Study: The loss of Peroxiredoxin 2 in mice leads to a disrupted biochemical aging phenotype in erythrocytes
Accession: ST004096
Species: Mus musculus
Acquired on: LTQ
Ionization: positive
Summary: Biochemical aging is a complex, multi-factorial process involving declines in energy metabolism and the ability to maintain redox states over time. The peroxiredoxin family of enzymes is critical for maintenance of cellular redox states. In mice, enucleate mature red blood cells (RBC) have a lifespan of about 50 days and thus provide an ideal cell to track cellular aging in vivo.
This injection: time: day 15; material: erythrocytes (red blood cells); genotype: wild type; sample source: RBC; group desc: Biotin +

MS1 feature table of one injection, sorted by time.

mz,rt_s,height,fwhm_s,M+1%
268.1,160,5.6e4,2,-
251.0,160,2.2e4,6,-
273.1,160,1.4e4,3,-
253.1,160,9.8e3,6,-
344.1,161,7.6e4,2,18
148.2,161,2.6e4,6,-
403.3,161,2.6e4,2,-
404.2,161,1.7e4,2,40
259.2,161,9.3e3,4,-
357.4,161,4.5e4,2,-
295.1,161,9.3e3,7,-
210.0,162,3.0e4,6,-
258.1,162,2.1e4,2,-
363.2,162,1.8e4,1,-
280.1,162,1.5e4,8,-
323.5,162,1.2e4,3,-
341.1,162,9.5e3,2,-
118.2,162,1.8e4,7,-
160.1,162,1.7e4,6,-
121.1,163,4.5e4,5,-
205.0,163,3.0e4,6,-
372.1,163,2.2e4,2,-
101.2,163,1.4e4,6,-
377.2,163,1.1e4,2,-
242.1,163,1.1e4,3,-
209.1,163,4.1e4,2,-
161.0,163,2.2e4,7,-
144.2,163,1.4e4,5,-
227.1,163,1.4e4,6,-
410.8,163,1.7e4,4,-
156.2,164,2.4e4,2,-
158.2,164,2.3e4,8,-
288.2,164,1.4e4,3,-
467.9,164,1.1e4,3,-
653.6,164,1.0e4,3,-
261.0,164,9.8e3,4,-
403.8,164,7.3e4,2,-
369.8,164,4.2e4,3,-
119.1,164,3.9e4,6,-
330.9,164,3.9e4,2,34
233.2,164,3.7e4,4,-
222.1,164,2.8e4,4,-
232.0,164,2.2e4,3,-
499.8,164,2.2e4,2,-
384.9,164,2.1e4,2,-
332.9,164,2.1e4,2,-
366.4,164,2.0e4,3,-
454.9,164,1.7e4,4,-
453.8,164,1.4e4,3,-
471.0,164,1.4e4,4,-
380.0,164,1.4e4,3,-
520.0,164,1.2e4,2,-
375.6,164,1.0e4,3,-
305.9,165,5.5e4,2,-
367.8,165,5.1e4,2,-
595.0,165,4.8e4,2,-
261.8,165,4.7e4,2,-
301.0,165,4.3e4,2,-
385.6,165,3.3e4,2,-
297.2,165,2.5e4,2,-
229.9,165,2.4e4,3,-
415.4,165,1.9e4,2,-
416.1,165,1.7e4,3,-
379.6,165,1.7e4,4,-
413.0,165,1.6e4,4,-
350.0,165,1.5e4,2,-
511.0,165,1.4e4,3,-
284.1,165,1.3e4,3,-
238.0,165,1.3e4,2,-
459.5,165,1.2e4,3,-
833.3,165,1.2e4,3,-
381.8,165,1.1e4,3,-
343.8,165,1.0e4,3,-
333.7,165,4.3e4,1,19
308.1,165,3.4e4,3,-
368.9,165,2.1e4,2,-
597.2,165,2.0e4,2,40
305.2,165,1.8e4,2,-
482.8,165,1.6e4,3,-
352.0,165,1.5e4,3,-
497.9,165,1.5e4,3,-
386.0,165,1.5e4,2,-
469.0,165,1.4e4,2,-
512.1,165,1.4e4,3,-
122.2,165,1.3e4,46,-
608.1,165,1.3e4,3,-
619.6,165,1.3e4,3,-
520.8,165,1.1e4,3,-
429.1,165,1.0e4,4,-
624.3,165,1.0e4,2,-
374.1,165,9.5e3,3,-
383.7,165,3.7e4,2,-
350.7,165,1.5e4,3,-
370.7,165,1.5e4,3,-
486.0,165,1.2e4,3,-
387.2,165,1.1e4,4,43
380.8,165,1.1e4,3,-
335.2,165,1.0e4,6,-
104.2,166,2.6e4,13,-
296.1,166,1.6e4,3,-
409.2,166,1.2e4,10,-
394.5,167,4.7e4,5,-
300.0,167,1.4e4,8,-
328.1,167,1.3e4,5,-
298.1,167,1.0e4,3,-
273.1,167,9.2e3,12,-
177.0,167,2.3e4,12,-
272.0,167,1.8e4,4,-
253.1,167,1.1e4,5,-
251.0,167,1.7e4,11,-
274.1,167,1.2e4,3,-
430.2,168,5.5e4,2,24
235.1,168,1.5e4,11,-
240.1,168,1.5e4,12,-
323.1,168,1.0e4,10,-
411.4,168,2.7e4,4,39
252.0,168,1.4e4,7,-
270.1,169,2.0e4,2,-
216.1,169,1.9e4,11,-
410.4,169,1.5e4,6,-
257.1,169,1.4e4,6,-
340.2,169,5.4e4,3,-
318.2,169,2.0e4,2,23
560.2,169,1.6e4,2,-
329.0,169,1.2e4,14,-
339.2,169,2.3e4,3,-
341.2,169,2.1e4,2,28
500.1,169,1.3e4,3,-
295.8,169,1.2e4,4,-
105.1,170,2.0e4,12,-
371.2,170,1.1e4,3,-
295.1,170,1.1e4,11,-
458.9,171,1.2e4,2,-
393.3,171,1.1e4,2,-
407.3,172,1.5e4,3,-
250.0,172,9.3e3,6,-
193.1,172,1.7e4,11,-
416.1,172,1.6e4,2,-
149.0,172,5.6e4,55,-
121.1,172,4.3e4,11,-
221.0,172,1.3e4,11,-
243.0,172,1.0e4,4,-
213.0,173,1.8e4,11,-
241.1,173,1.2e4,6,-
312.0,173,1.1e4,3,-
162.1,174,2.4e4,27,-
218.1,175,2.2e4,11,-
394.4,175,3.9e4,2,-
347.2,175,2.7e4,2,34
365.9,175,1.3e4,2,-
224.0,176,3.1e4,33,-
415.3,176,2.4e4,2,25
365.1,176,2.0e4,4,-
411.7,176,2.8e4,10,-
414.0,176,9.7e3,2,-
488.0,177,5.0e4,3,-
305.7,177,2.2e4,2,-
412.7,177,1.5e4,5,-
351.7,177,1.2e4,2,-
516.7,177,1.1e4,2,33
344.1,177,9.8e3,3,-
637.6,177,5.9e4,2,-
303.8,177,4.9e4,2,-
268.0,177,3.9e4,2,-
266.1,177,3.8e4,2,-
485.9,177,3.5e4,2,-
639.7,177,2.8e4,2,-
377.7,177,2.0e4,2,-
374.8,177,1.9e4,2,18
154.1,177,1.7e4,12,-
376.8,177,1.6e4,3,-
424.9,177,1.5e4,2,-
401.4,177,1.1e4,2,-
303.0,177,1.1e4,2,-
292.1,177,1.1e4,5,-
423.7,177,1.1e4,2,-
403.5,177,1.1e4,3,-
385.4,177,9.8e3,2,-
639.0,177,3.2e4,2,-
587.8,177,1.4e4,2,52
379.8,177,1.2e4,3,-
585.9,177,1.0e4,3,-
356.1,177,9.6e3,3,-
428.3,177,9.5e3,2,-
354.1,178,2.2e4,3,37
144.2,178,2.0e4,13,-
329.1,178,1.5e4,4,-
318.2,178,1.4e4,3,-
522.8,178,1.1e4,2,-
143.1,179,2.8e4,36,-
409.8,179,1.6e4,3,-
219.1,179,3.7e4,2,-
216.1,179,3.3e4,2,-
215.0,179,2.6e4,8,-
232.1,179,2.4e4,3,-
258.0,179,1.2e4,9,-
313.9,179,1.2e4,3,-
142.1,180,6.6e4,2,-
432.2,180,6.1e4,2,30
394.4,180,4.0e4,6,-
213.0,180,3.6e4,2,-
451.3,180,2.0e4,1,29
273.1,180,1.9e4,4,-
453.3,180,1.6e4,2,-
315.1,180,1.5e4,3,-
437.2,180,1.2e4,2,40
132.2,180,1.7e4,55,-
125.1,180,1.2e4,13,-
113.2,180,9.8e3,9,-
280.1,181,2.6e4,3,-
360.3,181,1.5e4,2,-
120.1,181,9.3e3,13,-
121.1,181,4.3e4,12,-
359.3,181,1.8e4,2,-
418.3,181,1.1e4,9,-
294.1,182,1.0e4,10,-
378.8,183,1.5e4,2,-
419.2,185,1.0e4,11,-
347.1,185,1.5e4,2,-
369.3,185,1.1e4,9,-
182.1,186,7.4e4,2,-
346.1,186,2.0e4,3,-
416.2,186,2.4e4,2,-
106.2,187,1.0e4,6,-
321.1,187,9.7e3,4,-
476.3,187,6.1e4,2,27
490.2,188,6.8e4,2,22
495.2,188,9.8e3,2,-
209.9,188,5.4e4,11,-
148.2,188,3.1e4,25,-
410.2,188,2.1e4,4,-
409.2,188,1.3e4,3,-
227.0,188,3.3e4,3,-
411.2,188,3.0e4,6,-
193.1,189,1.8e4,35,-
412.2,189,1.6e4,3,-
336.7,189,9.7e3,6,-
285.1,189,1.3e4,7,-
310.1,189,9.4e3,2,-
101.2,190,1.5e4,25,-
318.1,190,1.2e4,3,-
323.3,190,1.0e4,13,-
810.8,190,1.0e4,2,42
462.0,190,1.1e4,3,-
465.2,190,1.1e4,3,37
448.8,191,6.6e4,2,-
359.2,191,3.0e4,2,-
348.1,191,2.1e4,2,26
360.3,191,2.0e4,2,-
313.0,191,1.8e4,18,-
248.1,191,1.6e4,8,-
275.2,191,1.6e4,4,-
386.8,191,1.3e4,4,-
281.1,191,1.1e4,5,-
372.6,191,1.1e4,2,-
319.1,191,1.1e4,4,-
263.2,191,1.0e4,4,-
447.2,191,9.6e3,3,-
156.1,191,3.3e4,2,-
262.1,191,2.6e4,2,-
255.1,191,2.1e4,5,-
632.9,191,1.8e4,2,47
346.1,191,1.3e4,2,-
392.1,191,1.2e4,7,-
347.1,191,1.2e4,2,-
367.1,191,1.1e4,2,-
155.1,191,2.3e4,36,-
627.2,191,1.0e4,3,-
138.2,192,4.6e4,4,-
189.0,192,2.6e4,6,-
250.1,192,1.2e4,3,-
412.8,192,9.6e3,2,-
320.1,193,1.4e4,2,-
105.1,193,1.9e4,35,-
409.9,193,1.9e4,5,-
269.1,193,1.2e4,16,-
297.1,193,9.8e3,16,-
163.1,193,3.4e4,48,-
226.1,193,2.5e4,3,-
243.0,193,1.7e4,4,-
231.0,193,1.7e4,13,-
172.2,194,6.0e4,4,-
520.2,194,5.7e4,2,23
460.2,194,1.7e4,2,-
101.2,194,1.2e4,5,-
534.2,194,5.8e4,2,34
539.3,194,9.4e3,2,38
361.1,196,5.8e4,2,25
296.2,196,2.5e4,2,-
295.2,196,1.5e4,2,-
349.1,196,1.3e4,2,-
517.2,196,1.2e4,2,35
297.3,196,9.8e3,5,-
410.9,197,2.4e4,3,-
411.7,198,3.8e4,13,-
191.1,199,2.3e4,22,-
259.9,199,1.3e4,23,-
315.2,199,1.1e4,3,-
316.1,199,1.1e4,2,-
564.3,200,4.5e4,2,29
127.2,200,6.9e4,4,-
129.1,200,4.3e4,47,-
116.2,200,1.9e4,36,-
256.1,200,1.6e4,18,-
578.3,201,3.9e4,2,29
419.0,201,1.4e4,3,-
259.1,201,1.3e4,6,-
504.2,201,1.2e4,2,32
583.4,201,9.5e3,3,33
101.2,201,1.5e4,5,-
804.9,202,1.2e4,3,-
807.0,202,9.4e3,3,-
221.0,204,1.6e4,5,-
276.0,204,1.4e4,3,-
210.9,204,4.4e4,3,-
209.1,204,3.0e4,44,-
301.0,204,2.3e4,3,-
419.2,204,1.2e4,14,-
392.1,204,1.0e4,11,-
300.2,204,1.8e4,3,-
165.0,205,3.5e4,49,-
192.1,205,3.6e4,3,-
401.4,205,1.0e4,2,-
608.2,206,3.3e4,3,39
146.1,206,3.1e4,3,-
208.1,206,2.8e4,13,-
323.5,206,1.7e4,2,-
378.0,207,3.3e4,2,38
622.3,207,2.3e4,2,45
377.1,207,1.5e4,3,-
320.1,207,1.5e4,2,-
283.1,207,1.4e4,8,-
383.3,207,1.3e4,2,-
361.2,207,9.6e3,2,-
190.1,207,2.8e4,22,-
176.0,208,4.0e4,7,-
157.1,208,3.1e4,36,-
159.1,208,2.8e4,14,-
158.1,208,2.2e4,9,-
126.2,208,1.1e4,36,-
128.2,209,2.3e4,9,-
296.5,209,1.1e4,3,-
409.1,210,1.4e4,17,-
164.0,210,4.6e4,47,-
464.0,210,3.8e4,2,26
160.2,210,2.0e4,7,-
470.0,210,1.7e4,3,-
441.1,210,9.4e3,2,32
335.1,211,2.7e4,2,-
652.3,211,2.3e4,2,25
141.2,211,2.1e4,7,-
125.1,211,1.3e4,21,-
337.5,211,9.9e3,5,-
194.1,211,4.6e4,36,-
342.2,211,4.0e4,2,-
175.0,211,3.8e4,36,-
178.1,211,3.4e4,47,-
410.9,211,3.4e4,14,-
177.0,211,3.1e4,35,-
666.3,211,1.6e4,2,32
101.2,212,1.4e4,7,-
345.6,212,9.5e3,4,-
298.0,212,2.9e4,2,-
278.2,212,2.5e4,36,-
389.2,212,1.4e4,4,-
314.1,212,1.4e4,2,-
282.1,212,1.4e4,4,-
308.0,212,1.0e4,8,-
263.1,212,9.7e3,19,-
290.0,212,9.7e3,2,-
418.4,213,3.2e4,3,-
380.8,213,3.1e4,3,-
265.1,213,2.0e4,4,-
332.2,213,1.2e4,4,-
433.0,213,1.0e4,2,-
425.2,213,7.4e4,3,-
445.0,213,6.5e4,3,-
241.0,213,6.1e4,2,-
580.0,213,5.8e4,3,-
581.1,213,5.7e4,2,40
597.9,213,5.4e4,2,-
447.9,213,5.2e4,2,-
426.3,213,4.0e4,2,-
219.1,213,3.6e4,5,-
449.8,213,2.6e4,3,-
412.8,213,2.4e4,4,-
611.9,213,2.2e4,2,-
609.8,213,2.0e4,2,-
605.0,213,1.9e4,2,-
451.7,213,1.6e4,2,40
399.8,213,1.5e4,1,-
336.9,213,1.5e4,2,-
249.1,213,1.3e4,2,-
330.9,213,1.3e4,6,-
405.3,213,1.2e4,2,-
563.0,213,1.2e4,2,-
454.5,213,1.2e4,4,-
332.9,213,1.1e4,3,-
434.5,213,1.1e4,1,-
303.5,213,1.1e4,3,-
